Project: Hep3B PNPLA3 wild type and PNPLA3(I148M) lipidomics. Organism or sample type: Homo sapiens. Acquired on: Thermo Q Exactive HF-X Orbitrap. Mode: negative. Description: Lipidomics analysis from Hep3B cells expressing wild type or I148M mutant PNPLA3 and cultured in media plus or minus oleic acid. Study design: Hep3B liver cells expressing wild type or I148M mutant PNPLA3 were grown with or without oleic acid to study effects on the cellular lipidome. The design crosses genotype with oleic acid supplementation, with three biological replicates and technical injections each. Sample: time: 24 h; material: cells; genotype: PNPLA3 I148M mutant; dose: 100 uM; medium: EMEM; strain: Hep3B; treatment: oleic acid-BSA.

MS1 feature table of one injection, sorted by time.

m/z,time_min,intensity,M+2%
218.8775,20.02,6.6e4,-
471.4040,20.02,6.2e4,-
426.4034,20.02,5.6e4,-
640.5950,20.02,5.6e4,-
695.6547,20.02,5.0e4,-
1482.0380,20.04,1.3e5,33
1545.9942,20.04,9.8e4,-
793.6296,20.04,7.0e4,-
510.8811,20.04,6.1e4,-
273.9803,20.04,5.1e4,-
308.9160,20.04,4.5e4,-
719.5858,20.04,3.8e4,-
299.2591,20.04,3.6e4,-
735.5821,20.05,1.3e5,-
588.8974,20.05,8.8e4,-
797.6024,20.05,7.6e4,-
737.5805,20.05,7.4e4,-
762.6022,20.05,6.5e4,-
436.9491,20.05,6.4e4,-
582.8809,20.05,6.2e4,-
368.8892,20.05,4.6e4,-
369.9652,20.05,4.3e4,-
637.5900,20.05,3.8e4,-
472.9168,20.05,3.7e4,-
606.9475,20.05,3.6e4,-
504.9362,20.07,1.9e5,-
656.8850,20.07,8.0e4,-
333.9379,20.07,5.6e4,-
556.8806,20.07,4.7e4,-
443.0623,20.07,4.6e4,-
488.8930,20.07,4.5e4,-
462.3227,20.07,3.9e4,-
688.9573,20.07,3.8e4,-
539.5048,20.07,3.7e4,-
385.9387,20.08,1.9e5,-
536.8840,20.08,1.2e5,-
514.8929,20.08,1.1e5,-
374.9066,20.08,9.8e4,-
442.8939,20.08,6.1e4,-
288.1398,20.08,5.1e4,-
464.9549,20.08,4.2e4,-
376.9038,20.08,3.9e4,-
247.8198,20.10,1.0e5,-
285.0314,20.10,6.0e4,-
714.6237,20.10,3.7e4,-
248.9449,20.11,2.7e5,-
248.9480,20.11,2.3e5,-
248.9751,20.11,2.0e5,-
250.1084,20.11,1.0e5,-
231.9852,20.11,6.0e4,-
265.9376,20.11,4.6e4,-
210.9985,20.11,4.2e4,-
1470.0408,20.11,4.0e4,-
280.9664,20.11,3.9e4,-
297.1623,20.11,3.6e4,-
587.4713,20.11,3.6e4,-
248.8841,20.13,1.4e5,-
248.9797,20.13,1.1e5,-
328.9978,20.13,7.5e4,-
266.9323,20.13,5.8e4,-
224.9988,20.13,4.8e4,-
1444.0246,20.13,4.7e4,-
387.1023,20.14,4.9e4,-
977.7817,20.16,2.0e5,29
248.8920,20.16,1.2e5,-
239.0922,20.17,8.2e4,-
645.1505,20.17,4.2e4,-
1471.0445,20.17,3.7e4,-
831.5958,20.17,3.7e4,-
925.7508,20.19,2.0e5,-
362.9411,20.20,1.4e5,-
215.1284,20.20,4.0e4,-
226.9656,20.22,2.5e5,-
336.9415,20.22,1.1e5,-
228.9633,20.22,4.8e4,-
404.9289,20.23,1.1e5,12
217.0001,20.23,4.6e4,-
257.0517,20.23,4.5e4,-
225.0072,20.25,1.1e5,-
849.7187,20.25,7.0e4,-
891.7215,20.25,6.2e4,56
285.9087,20.25,5.0e4,-
268.9544,20.25,4.4e4,-
215.0045,20.26,7.3e4,-
1029.8129,20.26,3.7e4,-
1003.7976,20.28,1.7e5,35
977.7817,20.30,2.1e5,25
211.0971,20.30,6.3e4,-
243.9466,20.30,4.0e4,-
225.8968,20.31,3.8e4,-
249.0284,20.34,1.3e5,-
266.9323,20.34,5.7e4,-
371.9008,20.34,4.6e4,-
398.3718,20.34,4.1e4,-
611.5617,20.35,1.4e5,-
430.0689,20.35,1.0e5,-
513.4512,20.35,8.6e4,-
608.6068,20.35,7.8e4,-
667.6231,20.35,5.6e4,-
232.9143,20.35,3.7e4,-
